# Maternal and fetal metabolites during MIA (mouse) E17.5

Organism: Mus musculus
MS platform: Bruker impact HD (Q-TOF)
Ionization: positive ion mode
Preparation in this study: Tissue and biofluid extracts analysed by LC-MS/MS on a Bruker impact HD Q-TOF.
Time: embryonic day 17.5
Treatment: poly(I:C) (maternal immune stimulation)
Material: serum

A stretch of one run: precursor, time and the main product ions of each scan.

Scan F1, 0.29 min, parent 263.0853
80.9477; 10 | 82.9450; 33 | 83.0235; 4 | 84.0835; 6 | 96.9205; 4 | 135.0063; 6
137.9038; 8 | 173.0357; 3 | 182.0976; 4 | 196.8400; 7 | 203.0553; 100 | 204.0560; 9
205.0740; 4 | 221.0650; 4 | 244.1262; 4

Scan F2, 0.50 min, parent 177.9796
79.0523; 8 | 83.0223; 5 | 99.0025; 6 | 104.9598; 4 | 114.9702; 4 | 123.9682; 6
127.9798; 7 | 132.0829; 4 | 150.0196; 29 | 155.0285; 9 | 157.0130; 5 | 160.0784; 100
161.0788; 13 | 161.8319; 4 | 165.9684; 7

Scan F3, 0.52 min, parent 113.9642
90.9497; 41 | 113.9638; 100

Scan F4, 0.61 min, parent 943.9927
337.2112; 5 | 403.8319; 3 | 417.4688; 7 | 507.5023; 5 | 602.7372; 4 | 614.8238; 5
626.7131; 4 | 662.9293; 6 | 684.8857; 8 | 697.2089; 4 | 722.6503; 5 | 775.7501; 4
781.7150; 3 | 789.9948; 7 | 808.3871; 9 | 830.6943; 6 | 850.5090; 5 | 874.8099; 4
909.0050; 5 | 940.0354; 7 | 940.9334; 3 | 943.9916; 100

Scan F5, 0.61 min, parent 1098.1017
159.0701; 3 | 160.0770; 100 | 161.0588; 4 | 161.0801; 23 | 177.1019; 90 | 178.1074; 14
921.9935; 6

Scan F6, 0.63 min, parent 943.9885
80.9417; 9 | 364.9602; 7 | 427.9488; 7 | 430.0146; 7 | 445.7726; 9 | 476.8914; 11
521.9434; 8 | 561.9668; 7 | 599.7858; 11 | 608.7481; 9 | 626.6830; 9 | 659.6517; 9
670.7766; 5 | 677.9719; 7 | 679.8401; 4 | 691.6550; 8 | 700.7026; 11 | 709.3141; 6
713.7171; 7 | 714.3268; 5 | 717.3414; 17 | 729.7750; 4 | 753.6703; 11 | 756.7902; 6
768.7692; 9 | 782.6316; 7 | 794.6403; 6 | 801.3423; 7 | 817.5911; 9 | 826.6350; 7
837.9069; 7 | 874.9014; 11 | 891.5989; 9 | 915.4681; 7 | 943.9879; 100

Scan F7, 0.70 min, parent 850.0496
83.0229; 7 | 288.0010; 8 | 289.0122; 9 | 317.9378; 6 | 324.9278; 6 | 378.6842; 8
378.7104; 9 | 431.9449; 9 | 462.9227; 8 | 519.7853; 9 | 522.7080; 9 | 531.7954; 6
547.4172; 8 | 548.8323; 6 | 563.9692; 9 | 566.9720; 11 | 583.9801; 6 | 598.7133; 8
638.7991; 7 | 655.9760; 6 | 660.7944; 7 | 675.9591; 20 | 681.3591; 7 | 682.5950; 7
702.7186; 7 | 722.6499; 7 | 740.6674; 6 | 759.1281; 8 | 772.6544; 8 | 795.8160; 5
807.8945; 8 | 807.9966; 100 | 808.9766; 5 | 809.9689; 5 | 810.0179; 12 | 850.0425; 22

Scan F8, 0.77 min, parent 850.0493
175.9917; 10 | 187.0912; 9 | 216.9574; 14 | 267.0060; 9 | 337.1110; 13 | 344.3216; 11
382.8300; 9 | 431.9469; 17 | 460.9760; 11 | 479.9982; 10 | 482.9952; 9 | 494.3641; 13
502.7565; 6 | 527.7898; 17 | 545.9273; 6 | 563.9702; 29 | 655.9738; 8 | 675.9757; 18
693.9730; 14 | 695.9794; 9 | 708.2382; 8 | 727.2959; 12 | 735.2976; 11 | 769.3645; 9
772.7792; 5 | 789.6861; 6 | 806.9323; 5 | 807.5245; 9 | 808.0010; 100 | 809.0070; 10
810.0142; 8 | 850.0559; 32

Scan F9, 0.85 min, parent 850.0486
129.0525; 7 | 155.9781; 7 | 208.9707; 5 | 225.1091; 5 | 239.8509; 8 | 266.9308; 3
317.9412; 4 | 392.9429; 5 | 394.4702; 5 | 409.9553; 4 | 411.9382; 6 | 480.0126; 4
498.7874; 5 | 523.9545; 5 | 552.7885; 4 | 563.9710; 9 | 572.7101; 5 | 578.7458; 4
598.7226; 7 | 629.8759; 5 | 675.9872; 27 | 677.9835; 4 | 716.1791; 7 | 727.8381; 5
771.7594; 5 | 778.3734; 5 | 790.6805; 4 | 804.6640; 3 | 807.3825; 5 | 807.6546; 6
808.0002; 100 | 808.2924; 4 | 809.0093; 16 | 809.2878; 3 | 809.9968; 6 | 850.0468; 32

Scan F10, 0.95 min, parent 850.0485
83.0197; 7 | 194.0017; 6 | 223.9348; 10 | 240.9699; 6 | 241.9073; 6 | 272.8588; 7
272.9274; 10 | 274.9164; 7 | 288.9247; 7 | 339.9268; 7 | 340.7651; 10 | 340.9270; 9
398.7320; 11 | 466.9504; 11 | 480.8352; 13 | 491.8975; 7 | 527.7372; 7 | 538.8358; 6
563.9569; 6 | 564.9142; 8 | 675.9919; 10 | 677.9896; 7 | 686.4257; 7 | 693.9520; 6
695.9721; 9 | 724.0531; 6 | 729.3884; 7 | 734.2560; 9 | 742.7349; 7 | 754.7460; 7
757.6923; 12 | 807.8975; 11 | 807.9907; 100 | 808.9747; 6 | 809.0117; 11 | 850.0584; 36

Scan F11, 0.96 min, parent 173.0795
84.9598; 26 | 102.9733; 13 | 125.9679; 11 | 125.9883; 25 | 128.0281; 13 | 131.9318; 5
143.9971; 21 | 146.9958; 8 | 149.9412; 8 | 151.9377; 9 | 173.0770; 100

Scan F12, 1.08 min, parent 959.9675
80.9445; 11 | 238.9553; 8 | 411.9419; 11 | 456.8375; 7 | 493.2062; 8 | 528.8223; 8
565.9586; 10 | 622.3524; 10 | 658.8281; 13 | 673.8639; 6 | 677.9706; 14 | 716.7935; 7
734.1691; 9 | 758.8589; 8 | 789.9639; 4 | 799.6119; 6 | 858.5304; 9 | 863.7217; 8
920.8971; 6 | 921.5836; 8 | 921.9977; 11 | 922.0389; 16 | 922.9893; 7 | 925.4686; 6
938.3465; 8 | 959.9670; 100

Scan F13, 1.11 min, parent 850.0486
236.9647; 10 | 247.0121; 6 | 248.9108; 7 | 359.0423; 10 | 368.9711; 7 | 417.8260; 13
442.0057; 10 | 451.9547; 8 | 456.7553; 5 | 470.8413; 5 | 498.8573; 7 | 499.9765; 8
521.9687; 10 | 532.7650; 6 | 543.9636; 4 | 552.0110; 8 | 622.0367; 8 | 639.7451; 12
661.8695; 12 | 666.8337; 7 | 675.9662; 10 | 677.0057; 9 | 706.9035; 5 | 757.7726; 7
807.9203; 4 | 808.0033; 100 | 809.0114; 25 | 848.2950; 6 | 850.0437; 34

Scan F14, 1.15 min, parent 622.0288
165.9407; 5 | 185.9510; 6 | 227.9350; 3 | 228.9146; 3 | 248.9190; 3 | 254.9310; 3
269.9286; 3 | 270.8902; 4 | 289.9424; 9 | 290.9425; 3 | 311.9500; 5 | 333.9591; 3
368.3916; 5 | 391.8371; 4 | 393.9817; 6 | 406.8223; 6 | 413.9776; 7 | 416.0836; 4
426.0066; 3 | 435.9837; 6 | 439.7848; 3 | 455.9814; 3 | 457.9802; 6 | 475.9921; 6
476.8647; 3 | 476.9845; 3 | 477.9939; 12 | 478.3332; 4 | 520.0026; 3 | 526.5068; 5
534.2788; 4 | 540.0200; 4 | 558.0186; 3 | 559.2010; 3 | 586.1984; 3 | 622.0255; 100

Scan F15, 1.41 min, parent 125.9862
84.9604; 100 | 85.9619; 9 | 102.9728; 42 | 115.0293; 9 | 120.9793; 9 | 125.9841; 8

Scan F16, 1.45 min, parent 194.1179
84.9586; 9 | 102.9743; 9 | 121.0280; 7 | 122.9078; 7 | 134.9700; 12 | 135.0442; 30
164.9446; 11 | 170.9681; 21 | 194.1195; 100

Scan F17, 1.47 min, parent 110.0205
87.0038; 100 | 87.0221; 13 | 96.0074; 30 | 99.0092; 12 | 105.0165; 24 | 106.0165; 19
110.0194; 19

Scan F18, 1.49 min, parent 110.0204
77.9981; 20 | 84.9457; 13 | 87.0040; 100 | 89.0828; 10 | 96.0117; 48 | 99.0148; 31

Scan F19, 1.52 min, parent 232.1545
85.0306; 32 | 110.9987; 7 | 144.1019; 7 | 167.9861; 6 | 173.0816; 18 | 173.9692; 10
185.9823; 6 | 187.1950; 9 | 195.0232; 6 | 208.9572; 6 | 210.8974; 7 | 215.0968; 7
232.1575; 100

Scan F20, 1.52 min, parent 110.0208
87.0057; 100 | 96.0093; 56 | 99.0117; 12

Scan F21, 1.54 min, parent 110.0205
87.0054; 100 | 87.0576; 3 | 91.9478; 7 | 96.0094; 55 | 99.0151; 8

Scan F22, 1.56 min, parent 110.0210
78.0013; 11 | 86.0067; 6 | 87.0043; 30 | 96.0095; 100 | 97.0210; 10 | 99.0130; 50
104.0686; 13

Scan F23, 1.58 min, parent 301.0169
107.0625; 10 | 133.0129; 13 | 137.0699; 13 | 163.0416; 14 | 166.9428; 12 | 174.9484; 9
185.0792; 11 | 186.0903; 13 | 204.0327; 9 | 220.9919; 12 | 221.0600; 100 | 222.0469; 10
223.0596; 24 | 229.9756; 8 | 244.8743; 7 | 267.8929; 9 | 272.1852; 22 | 275.9842; 7
277.9348; 5 | 299.1562; 15

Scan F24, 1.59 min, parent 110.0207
77.0034; 8 | 78.0018; 13 | 86.0070; 13 | 87.0045; 100 | 88.0245; 10 | 90.9497; 14
95.0108; 9 | 96.0098; 70 | 97.0473; 4 | 98.0196; 15 | 99.0148; 20 | 105.0143; 7

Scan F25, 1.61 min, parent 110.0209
86.0085; 19 | 87.0053; 100 | 90.9374; 11 | 96.0092; 96 | 99.0136; 40 | 105.0137; 19
105.9903; 15

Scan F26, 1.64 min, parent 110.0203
86.9271; 35 | 87.0049; 50 | 90.0080; 25 | 96.0113; 57 | 99.0139; 100 | 99.0583; 11
101.0193; 34 | 106.0055; 23 | 110.0210; 22

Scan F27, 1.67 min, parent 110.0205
86.0081; 12 | 87.0056; 100 | 96.0098; 75 | 98.0765; 8 | 99.0140; 26 | 105.0153; 20
110.0229; 10

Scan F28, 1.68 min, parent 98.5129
77.9989; 24 | 87.0052; 91 | 95.0084; 30 | 96.0100; 100

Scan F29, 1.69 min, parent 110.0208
87.0050; 100 | 96.0104; 38 | 97.0061; 13 | 99.0123; 51 | 102.9672; 16 | 108.0206; 25

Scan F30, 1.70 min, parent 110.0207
82.0116; 12 | 86.0079; 12 | 87.0058; 100 | 88.0074; 14 | 95.0136; 16 | 96.0096; 69
97.0112; 8 | 99.0114; 15 | 105.0196; 29

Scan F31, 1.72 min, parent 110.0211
87.0046; 100 | 90.9472; 4 | 96.0104; 80 | 96.1132; 13 | 98.0125; 6 | 99.0126; 29
105.0161; 14 | 106.0120; 9 | 110.0242; 10

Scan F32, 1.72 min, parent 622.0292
168.9214; 4 | 187.9439; 4 | 190.9792; 6 | 220.9671; 3 | 244.9242; 4 | 247.9319; 4
248.9092; 4 | 265.9499; 6 | 266.0013; 4 | 268.9402; 4 | 285.9558; 8 | 289.9426; 5
291.9520; 3 | 331.9634; 4 | 332.9385; 5 | 336.9515; 3 | 345.8120; 8 | 351.9626; 4
392.0413; 4 | 415.9676; 4 | 448.0940; 6 | 452.9449; 4 | 472.9173; 4 | 475.9869; 5
477.9911; 12 | 483.1041; 4 | 519.4418; 4 | 527.0526; 4 | 540.0115; 15 | 541.0020; 4
543.0819; 5 | 549.9225; 7 | 552.3821; 4 | 558.9221; 7 | 616.9030; 7 | 622.0377; 100

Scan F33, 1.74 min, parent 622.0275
125.9898; 4 | 134.0582; 5 | 156.0432; 5 | 204.9767; 3 | 225.9246; 3 | 225.9768; 3
226.9731; 3 | 232.9164; 5 | 245.9378; 8 | 246.9080; 3 | 248.9124; 6 | 257.9803; 3
279.8181; 4 | 284.9399; 3 | 307.9557; 3 | 351.9596; 6 | 387.8795; 4 | 408.9785; 5
409.9218; 5 | 449.9255; 4 | 455.9717; 4 | 461.9275; 4 | 463.9704; 7 | 466.3784; 4
472.5347; 7 | 478.0033; 5 | 478.8914; 3 | 484.9713; 5 | 487.9585; 4 | 528.4586; 4
540.0037; 16 | 541.0087; 7 | 558.3492; 5 | 559.6378; 3 | 561.9059; 5 | 622.0261; 100

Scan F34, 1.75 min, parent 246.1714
77.0067; 4 | 85.0301; 17 | 87.0961; 3 | 128.0629; 3 | 167.0295; 4 | 187.0963; 10
198.9932; 6 | 203.9381; 3 | 205.0201; 7 | 210.9795; 4 | 214.0173; 5 | 221.9442; 3
222.0856; 5 | 227.0376; 6 | 244.1070; 4 | 246.1728; 100

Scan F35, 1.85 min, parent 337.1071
84.9592; 4 | 114.1376; 6 | 118.0245; 11 | 130.0626; 7 | 131.0329; 15 | 133.9763; 12
141.0172; 9 | 160.0779; 5 | 164.0676; 16 | 166.9080; 6 | 199.1084; 9 | 205.9181; 9
239.0460; 11 | 240.8257; 4 | 241.9622; 7 | 244.2181; 7 | 256.8891; 4 | 263.1298; 8
281.0622; 6 | 292.0976; 11 | 293.0349; 12 | 297.9679; 8 | 302.9577; 6 | 310.9570; 6
326.9426; 6 | 328.0487; 5 | 333.9437; 6 | 335.1505; 8 | 335.2176; 6 | 337.1037; 100

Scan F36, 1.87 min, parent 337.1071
141.0192; 82 | 143.0293; 51 | 151.0236; 31 | 163.0167; 69 | 164.0713; 46 | 180.0493; 54
204.9502; 72 | 210.9451; 82 | 218.0826; 69 | 240.0037; 77 | 248.0426; 31 | 248.9541; 51
255.0811; 54 | 257.9730; 80 | 288.8759; 87 | 295.9910; 100 | 310.9433; 64 | 315.2405; 51
319.2282; 51 | 319.2734; 92

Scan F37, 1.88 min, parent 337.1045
141.0220; 10 | 149.0243; 11 | 149.9883; 10 | 181.0467; 12 | 197.9649; 9 | 202.9969; 14
238.0302; 7 | 251.8535; 16 | 272.9146; 9 | 291.0524; 9 | 319.2911; 13 | 331.9064; 5
337.1079; 100

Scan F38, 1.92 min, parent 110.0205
77.9929; 23 | 82.9976; 18 | 86.0084; 17 | 87.0043; 80 | 90.9507; 14 | 96.0120; 88
98.0109; 17 | 99.0154; 100 | 105.0108; 22 | 108.0162; 36

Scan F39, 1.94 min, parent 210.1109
108.0334; 9 | 126.0877; 7 | 150.9379; 3 | 152.9247; 10 | 168.9553; 6 | 172.9865; 9
185.0883; 9 | 186.9691; 8 | 188.9286; 5 | 189.0143; 7 | 193.0351; 6 | 210.1095; 100

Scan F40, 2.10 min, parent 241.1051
165.0542; 4 | 168.1072; 5 | 198.0253; 3 | 236.0168; 4 | 241.1061; 100
